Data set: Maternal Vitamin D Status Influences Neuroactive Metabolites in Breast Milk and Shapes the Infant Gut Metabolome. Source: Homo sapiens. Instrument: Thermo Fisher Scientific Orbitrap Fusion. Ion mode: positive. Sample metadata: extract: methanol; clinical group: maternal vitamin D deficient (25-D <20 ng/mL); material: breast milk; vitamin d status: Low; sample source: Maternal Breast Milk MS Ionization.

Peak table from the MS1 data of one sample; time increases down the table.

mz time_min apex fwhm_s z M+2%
608.524 34.82 1.3e4 6 - -
573.454 34.82 1.3e4 4 - -
112.520 34.85 2.1e4 5 - -
547.439 34.85 5.0e4 4 1 9
143.981 34.85 3.3e4 4 - -
300.202 34.85 1.4e4 10 - -
124.087 34.87 7.2e4 6 - -
102.034 34.88 5.1e4 2 - -
123.040 34.89 7.2e4 8 1 13
166.098 34.89 1.2e4 23 - -
151.035 34.90 2.1e4 8 - -
143.997 34.92 5.4e4 3 - -
371.301 34.92 2.0e4 6 - -
166.994 34.93 2.5e4 14 - -
101.010 34.93 1.3e4 4 - -
181.014 34.93 1.2e4 13 - -
382.198 34.93 1.2e4 10 - -
185.997 34.94 8.8e4 15 - -
129.055 34.94 3.6e4 5 - -
321.205 34.94 1.8e4 13 - -
185.983 34.94 1.7e4 10 - -
288.892 34.94 1.5e4 7 - -
371.297 34.94 1.4e4 6 - -
139.984 34.94 1.2e4 4 - -
142.984 34.94 3.4e4 15 - -
350.240 34.94 3.3e4 9 2 -
185.005 34.94 1.3e4 12 - -
329.225 34.94 1.2e4 10 - -
202.996 34.95 2.9e4 11 - -
130.977 34.95 1.4e4 10 - -
116.972 34.96 9.6e4 16 - -
143.997 34.96 7.0e4 7 - -
143.959 34.96 5.9e4 11 - -
101.509 34.96 5.4e4 16 - -
188.979 34.96 4.1e4 10 - -
112.518 34.96 3.4e4 11 - -
102.536 34.96 3.2e4 9 - -
225.648 34.96 3.1e4 8 2 -
168.980 34.96 2.1e4 11 - -
100.957 34.96 2.1e4 14 - -
357.226 34.96 2.1e4 9 - -
119.957 34.96 1.9e4 27 - -
352.221 34.96 1.8e4 11 - -
255.944 34.96 1.5e4 5 - -
113.518 34.96 1.3e4 14 - -
204.992 34.96 1.3e4 12 - -
187.995 34.96 1.2e4 13 - -
143.981 34.97 1.2e5 16 - -
140.962 34.97 1.0e5 8 - -
109.522 34.97 9.9e4 10 - -
526.010 34.97 8.8e4 13 - -
140.996 34.97 8.6e4 11 1 45
380.236 34.97 8.1e4 12 2 -
349.739 34.97 7.3e4 9 - -
356.136 34.97 6.4e4 19 - -
147.931 34.97 5.7e4 60 - -
161.970 34.97 5.1e4 13 - -
142.987 34.97 3.9e4 14 - -
211.011 34.97 3.6e4 13 - -
382.297 34.97 3.5e4 7 - -
124.964 34.97 3.2e4 13 - -
297.189 34.97 3.2e4 11 - -
253.649 34.97 3.0e4 9 2 -
157.988 34.97 2.9e4 18 - -
226.155 34.97 2.9e4 9 2 -
370.252 34.97 2.9e4 9 2 -
158.972 34.97 2.9e4 10 - -
298.184 34.97 2.8e4 12 2 -
145.981 34.97 2.8e4 15 - -
160.984 34.97 2.7e4 27 - -
270.920 34.97 2.6e4 6 - -
358.132 34.97 2.4e4 24 - -
338.164 34.97 2.3e4 7 - -
412.795 34.97 2.2e4 14 - -
145.954 34.97 2.2e4 10 - -
244.011 34.97 2.2e4 18 - -
288.203 34.97 2.2e4 8 2 -
273.917 34.97 2.1e4 6 - -
163.965 34.97 2.1e4 11 - -
361.784 34.97 1.8e4 8 2 -
321.724 34.97 1.8e4 9 2 -
455.268 34.97 1.7e4 3 - -
313.710 34.97 1.7e4 7 2 -
140.975 34.97 1.7e4 10 - -
353.139 34.97 1.6e4 9 - -
277.690 34.97 1.6e4 7 - -
377.739 34.97 1.5e4 11 2 -
334.223 34.97 1.5e4 10 2 -
346.680 34.97 1.5e4 9 2 -
100.011 34.97 1.5e4 12 - -
293.885 34.97 1.4e4 8 - -
268.685 34.97 1.4e4 8 - -
137.998 34.97 1.4e4 8 - -
211.552 34.97 1.4e4 6 - -
308.188 34.97 1.3e4 13 - -
332.916 34.97 1.3e4 7 - -
140.985 34.97 1.3e4 12 - -
256.647 34.97 1.3e4 13 - -
330.710 34.97 1.2e4 11 - -
187.981 34.97 1.2e4 9 - -
